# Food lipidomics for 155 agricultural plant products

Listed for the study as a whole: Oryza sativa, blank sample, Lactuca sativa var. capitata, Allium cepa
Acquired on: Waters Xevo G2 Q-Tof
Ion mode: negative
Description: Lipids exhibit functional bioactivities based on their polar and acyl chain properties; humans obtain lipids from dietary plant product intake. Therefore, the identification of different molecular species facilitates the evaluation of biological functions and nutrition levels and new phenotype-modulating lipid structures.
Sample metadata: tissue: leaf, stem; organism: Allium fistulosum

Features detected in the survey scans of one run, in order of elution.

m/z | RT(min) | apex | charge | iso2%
134.0344 | 0.05 | 2.0e2 | - | -
256.9560 | 0.06 | 2.2e2 | - | -
130.0347 | 0.07 | 4.1e2 | - | -
303.9363 | 0.07 | 2.7e2 | - | -
189.8554 | 0.08 | 2.2e2 | - | -
180.9243 | 0.08 | 1.9e2 | - | -
106.0411 | 0.09 | 2.4e2 | - | -
167.8768 | 0.09 | 1.9e2 | - | -
162.8427 | 0.09 | 2.8e2 | - | -
298.9980 | 0.09 | 2.8e2 | - | -
320.7171 | 0.10 | 5.8e2 | - | -
123.0567 | 0.10 | 2.3e2 | - | -
187.8608 | 0.10 | 2.1e2 | - | -
160.8441 | 0.10 | 2.3e2 | - | -
170.8717 | 0.10 | 1.9e2 | - | -
261.8905 | 0.11 | 2.8e2 | - | -
278.7459 | 0.11 | 2.0e2 | - | -
182.9518 | 0.11 | 4.5e2 | - | -
252.9982 | 0.11 | 2.0e2 | - | -
195.8073 | 0.12 | 4.5e2 | - | -
162.8389 | 0.12 | 4.4e2 | - | -
274.7407 | 0.12 | 2.6e2 | - | -
146.9396 | 0.12 | 1.8e2 | - | -
125.8734 | 0.12 | 3.8e2 | - | -
197.8073 | 0.12 | 2.4e2 | - | -
160.8409 | 0.13 | 4.8e2 | - | -
136.8654 | 0.13 | 2.9e2 | - | -
212.9502 | 0.13 | 2.3e2 | - | -
125.8692 | 0.13 | 2.0e2 | - | -
109.0397 | 0.13 | 6.9e2 | - | -
137.0090 | 0.14 | 3.2e2 | - | -
180.9268 | 0.14 | 3.3e2 | - | -
134.0390 | 0.14 | 2.3e2 | - | -
221.8444 | 0.14 | 6.4e2 | - | -
322.7172 | 0.14 | 4.0e2 | - | -
341.0469 | 0.16 | 3.6e2 | - | -
127.8687 | 0.16 | 3.4e2 | - | -
322.7124 | 0.16 | 4.3e2 | - | -
299.8645 | 0.16 | 2.9e2 | - | -
252.9942 | 0.16 | 3.7e2 | - | -
144.8822 | 0.16 | 2.6e2 | - | -
256.9518 | 0.16 | 2.5e2 | - | -
160.8426 | 0.17 | 4.6e2 | - | -
257.8194 | 0.17 | 4.1e2 | - | -
318.7230 | 0.17 | 2.2e2 | - | -
106.0437 | 0.17 | 2.0e2 | - | -
279.8585 | 0.17 | 1.9e2 | - | -
136.8645 | 0.17 | 2.7e2 | - | -
127.8715 | 0.18 | 2.2e2 | - | -
255.8278 | 0.18 | 2.9e2 | - | -
180.9701 | 0.18 | 2.7e2 | - | -
339.9184 | 0.18 | 2.5e2 | - | -
189.8587 | 0.18 | 1.9e2 | - | -
182.9263 | 0.18 | 1.8e2 | - | -
132.8671 | 0.19 | 5.0e2 | - | -
100.9323 | 0.19 | 2.2e2 | - | -
187.8589 | 0.19 | 2.1e2 | - | -
195.8115 | 0.19 | 4.4e2 | - | -
261.8966 | 0.19 | 4.2e2 | - | -
199.8031 | 0.19 | 2.0e2 | - | -
341.0519 | 0.20 | 4.1e2 | - | -
141.8624 | 0.20 | 3.3e2 | - | -
295.0405 | 0.20 | 3.3e2 | - | -
263.8885 | 0.20 | 2.3e2 | - | -
197.8092 | 0.21 | 5.7e2 | - | -
162.8415 | 0.21 | 3.7e2 | - | -
180.9217 | 0.21 | 3.0e2 | - | -
210.9495 | 0.22 | 7.0e2 | - | -
134.9867 | 0.22 | 2.1e2 | - | -
309.0834 | 0.23 | 2.2e2 | - | -
146.9678 | 0.23 | 4.9e2 | - | -
243.0629 | 0.25 | 6.6e2 | - | -
211.0058 | 0.25 | 6.3e2 | - | -
240.9685 | 0.25 | 6.0e2 | - | -
158.9777 | 0.25 | 5.8e2 | - | -
609.1399 | 0.25 | 4.7e2 | - | -
301.0602 | 0.25 | 4.3e2 | - | -
194.0820 | 0.25 | 2.4e2 | - | -
127.0484 | 0.25 | 2.3e2 | - | -
203.0812 | 0.28 | 6.7e2 | - | -
657.2065 | 0.28 | 6.5e2 | - | -
129.0175 | 0.28 | 6.0e2 | - | -
212.9321 | 0.28 | 5.2e2 | - | -
243.0588 | 0.28 | 4.5e2 | - | -
130.0890 | 0.28 | 4.4e2 | - | -
145.0249 | 0.28 | 3.5e2 | - | -
115.0030 | 0.28 | 2.1e2 | - | -
332.8852 | 0.30 | 6.8e2 | - | -
138.9682 | 0.30 | 6.8e2 | - | -
175.0223 | 0.30 | 5.7e2 | - | -
105.0000 | 0.30 | 3.2e2 | - | -
448.1085 | 0.30 | 2.2e2 | - | -
100.9323 | 0.30 | 6.1e2 | - | -
508.9739 | 0.30 | 4.5e2 | - | -
420.8775 | 0.30 | 4.0e2 | - | -
150.0239 | 0.30 | 2.8e2 | - | -
366.8551 | 0.30 | 2.8e2 | - | -
265.0725 | 0.31 | 6.4e2 | - | -
332.9782 | 0.31 | 6.3e2 | - | -
331.9858 | 0.31 | 6.2e2 | - | -
217.0299 | 0.31 | 5.7e2 | - | -
199.0267 | 0.31 | 4.0e2 | - | -
167.0373 | 0.31 | 3.1e2 | - | -
670.2380 | 0.31 | 2.7e2 | - | -
457.0069 | 0.31 | 2.0e2 | - | -
448.1848 | 0.32 | 4.4e2 | - | -
236.8722 | 0.32 | 4.7e2 | - | -
274.9536 | 0.32 | 3.9e2 | - | -
117.0201 | 0.32 | 3.4e2 | - | -
278.9990 | 0.34 | 7.8e2 | - | -
282.9957 | 0.34 | 3.5e2 | - | -
137.0079 | 0.34 | 2.9e2 | - | -
1193.5895 | 0.34 | 2.8e2 | - | -
281.0123 | 0.34 | 2.0e2 | - | -
160.8434 | 0.34 | 4.7e2 | - | -
623.2362 | 0.34 | 3.1e2 | - | -
380.9048 | 0.34 | 2.7e2 | - | -
216.8809 | 0.35 | 4.2e2 | - | -
423.0292 | 0.35 | 2.8e2 | - | -
405.1726 | 0.35 | 2.8e2 | - | -
214.8879 | 0.35 | 2.2e2 | - | -
658.1932 | 0.35 | 1.8e2 | - | -
206.9757 | 0.35 | 7.5e2 | - | -
330.1076 | 0.35 | 3.2e2 | - | -
132.8639 | 0.35 | 2.9e2 | - | -
322.7141 | 0.35 | 2.4e2 | - | -
269.9394 | 0.35 | 1.9e2 | - | -
164.8365 | 0.35 | 1.9e2 | - | -
303.9191 | 0.36 | 6.0e2 | - | -
162.8401 | 0.36 | 5.0e2 | - | -
142.8820 | 0.36 | 2.1e2 | - | -
176.8433 | 0.36 | 7.1e2 | - | -
120.9801 | 0.36 | 4.6e2 | - | -
187.8592 | 0.37 | 3.5e2 | - | -
219.8472 | 0.37 | 6.5e2 | - | -
195.8116 | 0.37 | 6.1e2 | - | -
100.9365 | 0.38 | 2.8e2 | - | -
106.0408 | 0.38 | 2.0e2 | - | -
109.0418 | 0.38 | 3.6e2 | - | -
310.9703 | 0.38 | 1.8e2 | - | -
221.8440 | 0.38 | 5.9e2 | - | -
189.8615 | 0.38 | 1.8e2 | - | -
245.0169 | 0.39 | 4.1e2 | - | -
302.8790 | 0.39 | 2.9e2 | - | -
160.9553 | 0.40 | 7.3e2 | - | -
134.9871 | 0.40 | 2.2e2 | - | -
136.8612 | 0.40 | 2.1e2 | - | -
182.9194 | 0.41 | 5.6e2 | - | -
145.9316 | 0.41 | 4.0e2 | - | -
262.8616 | 0.41 | 3.1e2 | - | -
317.0051 | 0.41 | 7.2e2 | - | -
180.9000 | 0.41 | 5.3e2 | - | -
136.9095 | 0.41 | 4.2e2 | - | -
180.8389 | 0.41 | 2.6e2 | - | -
138.9079 | 0.41 | 2.1e2 | - | -
299.0100 | 0.41 | 4.0e2 | - | -
258.9100 | 0.41 | 3.2e2 | - | -
249.9826 | 0.41 | 2.8e2 | - | -
262.8536 | 0.41 | 2.3e2 | - | -
134.8657 | 0.42 | 5.6e2 | - | -
184.9191 | 0.42 | 3.0e2 | - | -
228.9568 | 0.42 | 2.1e2 | - | -
319.0017 | 0.42 | 8.2e2 | - | -
207.9189 | 0.42 | 4.3e2 | - | -
313.9715 | 0.42 | 4.1e2 | - | -
221.0252 | 0.42 | 2.4e2 | - | -
142.9326 | 0.42 | 1.9e2 | - | -
180.9220 | 0.43 | 8.0e2 | - | -
252.9997 | 0.43 | 3.9e2 | - | -
341.0552 | 0.43 | 3.4e2 | - | -
180.9718 | 0.43 | 3.2e2 | - | -
123.0524 | 0.43 | 2.9e2 | - | -
134.9893 | 0.43 | 2.5e2 | - | -
170.8693 | 0.43 | 2.2e2 | - | -
185.8864 | 0.44 | 1.8e2 | - | -
256.9538 | 0.44 | 3.5e2 | - | -
271.9220 | 0.44 | 2.9e2 | - | -
132.8694 | 0.44 | 6.0e2 | - | -
304.8827 | 0.44 | 3.7e2 | - | -
142.8834 | 0.44 | 3.1e2 | - | -
187.8602 | 0.44 | 2.6e2 | - | -
162.8348 | 0.45 | 2.8e2 | - | -
102.9528 | 0.45 | 2.4e2 | - | -
129.0178 | 0.45 | 1.8e2 | - | -
362.9762 | 0.46 | 6.6e2 | - | -
137.0092 | 0.46 | 3.2e2 | - | -
182.9217 | 0.46 | 2.6e2 | - | -
252.9975 | 0.46 | 4.5e2 | - | -
144.8821 | 0.46 | 1.8e2 | - | -
125.8732 | 0.47 | 3.1e2 | - | -
163.0078 | 0.47 | 2.8e2 | - | -
112.9977 | 0.47 | 2.5e2 | - | -
106.0394 | 0.47 | 2.3e2 | - | -
223.8442 | 0.48 | 4.2e2 | - | -
141.8685 | 0.48 | 2.0e2 | - | -
182.9522 | 0.48 | 3.5e2 | - | -
431.0861 | 0.49 | 3.1e2 | - | -
189.8588 | 0.49 | 2.4e2 | - | -
299.0021 | 0.49 | 2.3e2 | - | -
134.9869 | 0.49 | 2.1e2 | - | -
